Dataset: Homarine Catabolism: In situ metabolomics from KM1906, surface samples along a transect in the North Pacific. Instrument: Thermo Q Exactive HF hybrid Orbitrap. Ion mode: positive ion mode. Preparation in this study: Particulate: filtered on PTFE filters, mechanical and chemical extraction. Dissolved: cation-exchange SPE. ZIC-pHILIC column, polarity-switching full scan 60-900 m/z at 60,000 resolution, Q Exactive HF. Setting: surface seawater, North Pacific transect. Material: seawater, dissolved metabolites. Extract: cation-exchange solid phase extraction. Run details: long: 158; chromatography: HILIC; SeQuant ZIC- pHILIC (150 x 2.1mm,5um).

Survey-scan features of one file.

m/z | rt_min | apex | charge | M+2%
161.129 | 10.73 | 1.5e4 | - | -
154.025 | 10.74 | 2.2e4 | - | -
147.074 | 10.74 | 2.1e4 | - | -
106.972 | 10.74 | 1.9e4 | - | -
249.013 | 10.74 | 1.7e4 | - | -
189.985 | 10.74 | 1.6e4 | - | -
211.097 | 10.74 | 1.6e4 | - | -
279.975 | 10.76 | 2.4e4 | - | -
131.051 | 10.76 | 1.8e4 | - | -
215.038 | 10.77 | 3.1e4 | - | -
129.041 | 10.77 | 2.5e4 | - | -
369.958 | 10.77 | 1.9e4 | - | -
529.928 | 10.77 | 1.9e4 | - | -
385.099 | 10.79 | 1.8e4 | - | -
132.043 | 10.80 | 3.7e4 | - | -
325.033 | 10.80 | 1.8e4 | - | -
171.074 | 10.82 | 3.4e4 | - | -
477.869 | 10.82 | 1.8e4 | - | -
124.099 | 10.82 | 1.5e4 | - | -
193.053 | 10.84 | 5.1e4 | - | -
85.051 | 10.85 | 7.1e4 | - | -
156.077 | 10.85 | 4.7e4 | - | -
97.051 | 10.85 | 3.2e4 | - | -
125.082 | 10.85 | 2.1e4 | - | -
140.143 | 10.85 | 2.0e4 | - | -
84.081 | 10.85 | 1.7e4 | - | -
212.074 | 10.87 | 9.6e4 | - | -
96.045 | 10.87 | 7.4e4 | - | -
97.040 | 10.87 | 7.3e4 | - | -
96.056 | 10.87 | 6.9e4 | - | -
110.072 | 10.87 | 5.3e4 | - | -
120.056 | 10.87 | 4.8e4 | - | -
123.056 | 10.87 | 3.9e4 | - | -
107.061 | 10.87 | 3.0e4 | - | -
98.061 | 10.87 | 2.7e4 | - | -
136.062 | 10.87 | 2.5e4 | - | -
144.081 | 10.87 | 2.4e4 | - | -
222.113 | 10.87 | 2.0e4 | - | -
124.051 | 10.87 | 1.9e4 | - | -
135.067 | 10.87 | 1.9e4 | - | -
252.046 | 10.87 | 1.9e4 | - | -
202.180 | 10.87 | 1.7e4 | - | -
179.074 | 10.88 | 8.1e4 | - | -
334.090 | 10.88 | 1.9e4 | - | -
272.143 | 10.88 | 1.8e4 | - | -
175.054 | 10.88 | 1.7e4 | - | -
90.092 | 10.91 | 8.0e4 | - | -
101.108 | 10.91 | 4.2e4 | - | -
91.051 | 10.91 | 3.2e4 | - | -
196.976 | 10.91 | 2.6e4 | - | -
369.135 | 10.91 | 1.9e4 | - | -
75.094 | 10.91 | 1.9e4 | - | -
109.076 | 10.91 | 1.7e4 | - | -
261.144 | 10.91 | 1.7e4 | - | -
304.900 | 10.91 | 1.6e4 | - | -
134.097 | 10.91 | 1.5e4 | - | -
212.040 | 10.93 | 3.0e4 | - | -
179.056 | 10.93 | 2.8e4 | - | -
276.978 | 10.93 | 1.9e4 | - | -
353.936 | 10.93 | 1.8e4 | - | -
102.067 | 10.93 | 1.7e4 | - | -
171.102 | 10.93 | 1.6e4 | - | -
254.101 | 10.93 | 1.6e4 | - | -
417.847 | 10.93 | 1.5e4 | - | -
134.100 | 10.95 | 4.6e4 | - | -
69.045 | 10.95 | 4.0e4 | - | -
245.113 | 10.95 | 4.0e4 | - | -
243.002 | 10.95 | 3.2e4 | - | -
73.040 | 10.95 | 2.3e4 | - | -
227.289 | 10.95 | 2.0e4 | - | -
204.123 | 10.95 | 1.9e4 | - | -
456.883 | 10.95 | 1.9e4 | - | -
66.035 | 10.95 | 1.9e4 | - | -
197.096 | 10.95 | 1.9e4 | - | -
343.154 | 10.95 | 1.6e4 | - | -
416.373 | 10.95 | 1.6e4 | - | -
90.056 | 10.96 | 9.1e4 | - | -
60.058 | 10.96 | 5.3e4 | - | -
122.060 | 10.96 | 1.8e4 | - | -
116.053 | 10.96 | 1.6e4 | - | -
98.097 | 10.98 | 5.1e4 | - | -
171.051 | 10.98 | 4.2e4 | - | -
117.103 | 10.98 | 2.3e4 | - | -
108.045 | 10.98 | 1.8e4 | - | -
158.097 | 10.98 | 1.6e4 | - | -
343.054 | 10.99 | 3.7e4 | - | -
196.061 | 10.99 | 1.8e4 | - | -
574.853 | 10.99 | 1.7e4 | - | -
94.078 | 11.01 | 6.6e4 | - | -
177.030 | 11.01 | 4.5e4 | - | -
213.074 | 11.01 | 2.8e4 | - | -
170.154 | 11.01 | 1.9e4 | - | -
73.085 | 11.01 | 1.9e4 | - | -
140.107 | 11.01 | 1.8e4 | - | -
332.985 | 11.03 | 2.7e4 | - | -
278.012 | 11.03 | 1.5e4 | - | -
82.066 | 11.03 | 1.5e4 | - | -
218.045 | 11.04 | 9.3e4 | - | -
195.088 | 11.04 | 2.1e4 | - | -
225.087 | 11.04 | 1.7e4 | - | -
360.324 | 11.04 | 1.6e4 | - | -
253.946 | 11.06 | 1.6e4 | - | -
240.087 | 11.06 | 1.5e4 | - | -
159.065 | 11.06 | 1.5e4 | - | -
142.996 | 11.07 | 2.1e4 | - | -
214.984 | 11.07 | 2.0e4 | - | -
234.040 | 11.09 | 2.3e4 | - | -
111.081 | 11.09 | 1.6e4 | - | -
151.062 | 11.12 | 4.3e4 | - | -
107.967 | 11.12 | 3.4e4 | - | -
452.881 | 11.12 | 2.0e4 | - | -
89.060 | 11.12 | 1.6e4 | - | -
353.266 | 11.12 | 1.5e4 | - | -
154.086 | 11.12 | 1.5e4 | - | -
147.080 | 11.13 | 1.7e4 | - | -
219.936 | 11.13 | 1.7e4 | - | -
252.024 | 11.13 | 1.6e4 | - | -
77.039 | 11.15 | 3.1e4 | - | -
200.968 | 11.15 | 1.9e4 | - | -
232.980 | 11.18 | 2.8e4 | - | -
338.870 | 11.20 | 4.5e4 | - | -
316.188 | 11.20 | 4.3e4 | - | -
294.877 | 11.20 | 1.9e4 | - | -
360.852 | 11.21 | 1.9e4 | - | -
210.998 | 11.23 | 8.9e4 | - | -
176.034 | 11.23 | 2.6e4 | - | -
398.913 | 11.23 | 1.8e4 | - | -
155.118 | 11.23 | 1.6e4 | - | -
479.865 | 11.24 | 1.9e4 | - | -
71.050 | 11.24 | 1.6e4 | - | -
302.882 | 11.24 | 1.5e4 | - | -
374.853 | 11.26 | 1.6e4 | - | -
152.128 | 11.26 | 1.5e4 | - | -
161.009 | 11.27 | 2.7e4 | - | -
413.872 | 11.27 | 1.6e4 | - | -
360.181 | 11.27 | 1.6e4 | - | -
139.027 | 11.29 | 5.5e4 | - | -
206.102 | 11.29 | 3.6e4 | - | -
147.076 | 11.29 | 3.3e4 | - | -
354.939 | 11.29 | 1.9e4 | - | -
473.898 | 11.29 | 1.8e4 | - | -
120.066 | 11.29 | 1.8e4 | - | -
230.175 | 11.29 | 1.5e4 | - | -
238.986 | 11.31 | 2.9e4 | - | -
130.050 | 11.31 | 2.4e4 | - | -
329.280 | 11.32 | 1.6e4 | - | -
217.004 | 11.34 | 1.7e4 | - | -
149.117 | 11.35 | 1.7e4 | - | -
60.058 | 11.38 | 5.1e4 | - | -
179.064 | 11.38 | 1.6e4 | - | -
133.061 | 11.40 | 2.1e4 | - | -
246.109 | 11.40 | 2.0e4 | - | -
155.043 | 11.40 | 1.9e4 | - | -
159.065 | 11.40 | 1.8e4 | - | -
353.936 | 11.40 | 1.7e4 | - | -
314.147 | 11.40 | 1.7e4 | - | -
72.045 | 11.40 | 1.6e4 | - | -
422.870 | 11.40 | 1.6e4 | - | -
146.092 | 11.41 | 7.6e4 | - | -
416.051 | 11.41 | 2.3e4 | - | -
161.129 | 11.43 | 2.5e4 | - | -
204.087 | 11.43 | 2.2e4 | - | -
415.018 | 11.43 | 1.7e4 | - | -
412.994 | 11.43 | 1.7e4 | - | -
212.165 | 11.43 | 1.5e4 | - | -
110.060 | 11.43 | 1.5e4 | - | -
476.000 | 11.45 | 2.2e4 | - | -
115.087 | 11.45 | 1.9e4 | - | -
530.993 | 11.46 | 5.4e4 | - | -
749.068 | 11.46 | 2.6e4 | - | -
496.979 | 11.46 | 2.5e4 | - | -
122.060 | 11.46 | 1.8e4 | - | -
102.067 | 11.46 | 1.7e4 | - | -
209.154 | 11.46 | 1.6e4 | - | -
202.180 | 11.46 | 1.5e4 | - | -
355.060 | 11.48 | 5.5e4 | - | -
705.105 | 11.48 | 3.5e4 | 1 | -
578.971 | 11.48 | 1.8e4 | - | -
189.087 | 11.48 | 1.7e4 | - | -
103.062 | 11.49 | 7.0e4 | - | -
182.045 | 11.49 | 2.0e4 | - | -
60.058 | 11.51 | 5.5e4 | - | -
556.989 | 11.51 | 2.8e4 | - | -
570.986 | 11.51 | 2.8e4 | - | -
454.018 | 11.53 | 7.0e4 | - | -
419.001 | 11.53 | 6.1e4 | - | -
117.066 | 11.53 | 5.1e4 | - | -
727.087 | 11.53 | 5.0e4 | - | -
398.023 | 11.53 | 3.9e4 | - | -
374.041 | 11.53 | 3.1e4 | - | -
765.071 | 11.53 | 3.0e4 | - | -
391.012 | 11.53 | 2.6e4 | - | -
648.963 | 11.53 | 2.2e4 | - | -
656.949 | 11.53 | 1.9e4 | - | -
420.332 | 11.53 | 1.8e4 | - | -
73.065 | 11.53 | 1.8e4 | - | -
227.290 | 11.53 | 1.7e4 | - | -
531.993 | 11.53 | 1.7e4 | - | -
452.978 | 11.53 | 1.6e4 | - | -
509.011 | 11.54 | 5.6e4 | - | -
103.051 | 11.54 | 5.4e4 | - | -
634.967 | 11.54 | 2.4e4 | - | -
357.099 | 11.54 | 2.0e4 | - | -
95.019 | 11.54 | 1.8e4 | - | -
358.201 | 11.54 | 1.7e4 | - | -
121.101 | 11.54 | 1.6e4 | - | -
109.065 | 11.56 | 1.5e4 | - | -
381.298 | 11.57 | 1.9e4 | - | -
125.096 | 11.59 | 1.9e4 | - | -
127.112 | 11.59 | 1.6e4 | - | -
107.061 | 11.61 | 1.6e4 | - | -
208.170 | 11.61 | 1.5e4 | - | -
299.943 | 11.65 | 2.1e4 | - | -
366.109 | 11.65 | 2.1e4 | - | -
284.295 | 11.65 | 1.9e4 | - | -
457.880 | 11.65 | 1.7e4 | - | -
234.134 | 11.67 | 1.6e4 | - | -
219.936 | 11.67 | 1.6e4 | - | -
122.060 | 11.67 | 1.6e4 | - | -
353.266 | 11.68 | 1.6e4 | - | -
392.960 | 11.70 | 2.0e4 | - | -
191.074 | 11.70 | 1.8e4 | - | -
129.066 | 11.71 | 1.5e4 | - | -
353.906 | 11.73 | 3.7e4 | - | -
183.040 | 11.75 | 2.2e4 | - | -
329.280 | 11.75 | 1.8e4 | - | -
116.082 | 11.75 | 1.8e4 | - | -
106.050 | 11.76 | 5.7e4 | - | -
216.096 | 11.76 | 3.6e4 | - | -
274.932 | 11.76 | 1.9e4 | - | -
476.891 | 11.76 | 1.6e4 | - | -
71.050 | 11.76 | 1.5e4 | - | -
278.995 | 11.78 | 2.5e4 | - | -
360.150 | 11.78 | 2.3e4 | - | -
479.865 | 11.78 | 2.2e4 | - | -
124.041 | 11.78 | 2.1e4 | - | -
547.916 | 11.78 | 2.0e4 | - | -
227.290 | 11.78 | 1.9e4 | - | -
139.112 | 11.78 | 1.9e4 | - | -
92.071 | 11.78 | 1.7e4 | - | -
143.011 | 11.78 | 1.6e4 | - | -
210.040 | 11.79 | 5.6e4 | - | -
416.847 | 11.79 | 4.8e4 | - | -
150.014 | 11.79 | 2.3e4 | - | -
230.175 | 11.79 | 1.6e4 | - | -
76.040 | 11.81 | 7.8e4 | - | -
354.939 | 11.81 | 2.5e4 | - | -
477.869 | 11.81 | 2.0e4 | - | -
480.862 | 11.81 | 1.9e4 | - | -
340.348 | 11.81 | 1.8e4 | - | -
478.866 | 11.82 | 5.7e4 | - | -
393.958 | 11.82 | 1.7e4 | - | -
115.051 | 11.82 | 1.6e4 | - | -
357.880 | 11.84 | 2.8e4 | - | -
120.003 | 11.84 | 2.2e4 | - | -
253.946 | 11.84 | 1.6e4 | - | -
358.877 | 11.86 | 2.6e4 | - | -
413.872 | 11.86 | 1.7e4 | - | -
113.060 | 11.86 | 1.6e4 | - | -
460.855 | 11.87 | 1.6e4 | - | -
556.843 | 11.89 | 2.2e4 | - | -
85.051 | 11.92 | 5.0e4 | - | -
84.045 | 11.92 | 2.8e4 | - | -
70.041 | 11.92 | 2.5e4 | - | -
115.087 | 11.92 | 2.2e4 | - | -
108.045 | 11.92 | 1.6e4 | - | -
96.056 | 11.93 | 4.9e4 | - | -
120.056 | 11.93 | 4.4e4 | - | -
69.045 | 11.93 | 3.4e4 | - | -
107.061 | 11.93 | 2.3e4 | - | -
201.033 | 11.93 | 2.1e4 | - | -
73.040 | 11.93 | 1.9e4 | - | -
256.166 | 11.93 | 1.7e4 | - | -
142.996 | 11.93 | 1.5e4 | - | -
399.891 | 11.95 | 4.3e4 | - | -
77.039 | 11.95 | 3.5e4 | - | -
124.051 | 11.95 | 2.4e4 | - | -
318.896 | 11.95 | 2.1e4 | - | -
166.065 | 11.95 | 1.9e4 | - | -
218.045 | 11.95 | 1.9e4 | - | -
396.395 | 11.95 | 1.8e4 | - | -
120.081 | 11.95 | 1.7e4 | - | -
188.128 | 11.95 | 1.6e4 | - | -
158.118 | 11.95 | 1.5e4 | - | -
294.972 | 11.96 | 6.2e4 | - | -
352.909 | 11.96 | 3.7e4 | - | -
277.098 | 11.96 | 3.0e4 | - | -
452.881 | 11.96 | 2.1e4 | - | -
130.050 | 11.96 | 2.0e4 | - | -
127.087 | 11.96 | 1.9e4 | - | -
106.066 | 11.96 | 1.9e4 | - | -
125.082 | 11.96 | 1.8e4 | - | -
219.936 | 11.96 | 1.8e4 | - | -
353.266 | 11.96 | 1.7e4 | - | -
417.847 | 11.96 | 1.5e4 | - | -
148.061 | 11.98 | 6.6e4 | - | -
275.928 | 11.98 | 5.7e4 | - | -
243.074 | 11.98 | 1.9e4 | - | -
416.373 | 11.98 | 1.8e4 | - | -
83.086 | 11.98 | 1.5e4 | - | -
358.202 | 11.98 | 1.5e4 | - | -
280.900 | 12.00 | 3.6e4 | - | -
374.853 | 12.00 | 2.0e4 | - | -
111.081 | 12.00 | 1.8e4 | - | -
315.921 | 12.01 | 4.6e4 | - | -
109.076 | 12.01 | 1.7e4 | - | -
301.885 | 12.01 | 1.5e4 | - | -
111.039 | 12.01 | 1.5e4 | - | -
162.984 | 12.03 | 2.6e4 | - | -
431.883 | 12.03 | 1.8e4 | - | -
144.081 | 12.03 | 1.7e4 | - | -
80.948 | 12.03 | 1.6e4 | - | -
300.977 | 12.04 | 2.3e4 | - | -
203.956 | 12.06 | 5.1e4 | - | -
274.894 | 12.06 | 3.4e4 | - | -
122.007 | 12.06 | 3.0e4 | - | -
375.887 | 12.06 | 2.9e4 | - | -
99.067 | 12.06 | 2.5e4 | - | -
360.852 | 12.06 | 2.1e4 | - | -
272.143 | 12.06 | 1.7e4 | - | -
261.952 | 12.09 | 2.2e4 | - | -
183.975 | 12.09 | 1.8e4 | - | -
84.081 | 12.09 | 1.7e4 | - | -
180.045 | 12.11 | 8.5e4 | - | -
279.903 | 12.11 | 4.5e4 | - | -
316.955 | 12.12 | 2.6e4 | - | -
220.925 | 12.12 | 2.2e4 | - | -
334.090 | 12.12 | 2.0e4 | - | -
456.883 | 12.12 | 1.9e4 | - | -
398.913 | 12.12 | 1.7e4 | - | -
98.061 | 12.12 | 1.7e4 | - | -
158.097 | 12.12 | 1.7e4 | - | -
110.060 | 12.12 | 1.7e4 | - | -
179.011 | 12.12 | 1.6e4 | - | -
227.201 | 12.12 | 1.5e4 | - | -
268.250 | 12.14 | 3.5e4 | - | -
380.859 | 12.14 | 2.0e4 | - | -
162.053 | 12.14 | 2.0e4 | - | -
176.103 | 12.14 | 1.9e4 | - | -
369.135 | 12.14 | 1.9e4 | - | -
179.064 | 12.14 | 1.7e4 | - | -
204.931 | 12.14 | 1.7e4 | - | -
169.086 | 12.14 | 1.5e4 | - | -
300.885 | 12.15 | 9.0e4 | - | -
314.886 | 12.15 | 2.1e4 | - | -
147.080 | 12.15 | 1.5e4 | - | -
122.060 | 12.15 | 1.5e4 | - | -
186.185 | 12.17 | 2.1e4 | - | -
159.077 | 12.17 | 2.0e4 | - | -
219.098 | 12.17 | 1.8e4 | - | -
178.009 | 12.17 | 1.8e4 | - | -
136.076 | 12.17 | 1.7e4 | - | -
116.053 | 12.17 | 1.6e4 | - | -
72.045 | 12.17 | 1.5e4 | - | -
168.946 | 12.18 | 8.3e4 | - | -
240.918 | 12.18 | 6.4e4 | - | -
378.863 | 12.18 | 5.3e4 | - | -
382.877 | 12.18 | 4.4e4 | - | -
134.045 | 12.18 | 3.5e4 | - | -
299.943 | 12.18 | 1.6e4 | - | -
144.928 | 12.20 | 8.1e4 | - | -
77.039 | 12.20 | 3.2e4 | - | -
212.212 | 12.20 | 1.8e4 | - | -
159.065 | 12.20 | 1.7e4 | - | -
60.058 | 12.21 | 5.0e4 | - | -
402.885 | 12.21 | 2.7e4 | - | -
124.042 | 12.21 | 2.2e4 | - | -
120.972 | 12.21 | 1.9e4 | - | -
186.944 | 12.23 | 1.8e4 | - | -
202.922 | 12.24 | 7.6e4 | - | -
422.870 | 12.24 | 2.9e4 | - | -
206.102 | 12.24 | 2.1e4 | - | -
304.900 | 12.24 | 2.1e4 | - | -
322.867 | 12.24 | 2.0e4 | - | -
227.288 | 12.24 | 1.8e4 | - | -
333.056 | 12.24 | 1.7e4 | - | -
153.128 | 12.24 | 1.6e4 | - | -
268.893 | 12.26 | 2.4e4 | - | -
296.918 | 12.26 | 1.7e4 | - | -
162.929 | 12.28 | 7.2e4 | - | -
234.918 | 12.28 | 6.5e4 | - | -
202.933 | 12.28 | 1.9e4 | - | -
274.910 | 12.28 | 1.7e4 | - | -
66.035 | 12.28 | 1.5e4 | - | -
252.046 | 12.29 | 1.9e4 | - | -
390.964 | 12.29 | 1.8e4 | - | -
172.097 | 12.32 | 1.6e4 | - | -
98.061 | 12.32 | 1.6e4 | - | -
189.060 | 12.35 | 1.9e4 | - | -
483.110 | 12.37 | 8.3e4 | - | -
434.138 | 12.37 | 6.9e4 | - | -
433.104 | 12.37 | 4.4e4 | - | -
545.111 | 12.37 | 3.4e4 | - | -
288.290 | 12.37 | 1.8e4 | - | -
435.105 | 12.37 | 1.5e4 | - | -
211.042 | 12.39 | 7.3e4 | - | -
398.124 | 12.39 | 3.2e4 | - | -
238.107 | 12.39 | 2.2e4 | - | -
140.037 | 12.39 | 1.9e4 | - | -
459.095 | 12.39 | 1.8e4 | - | -
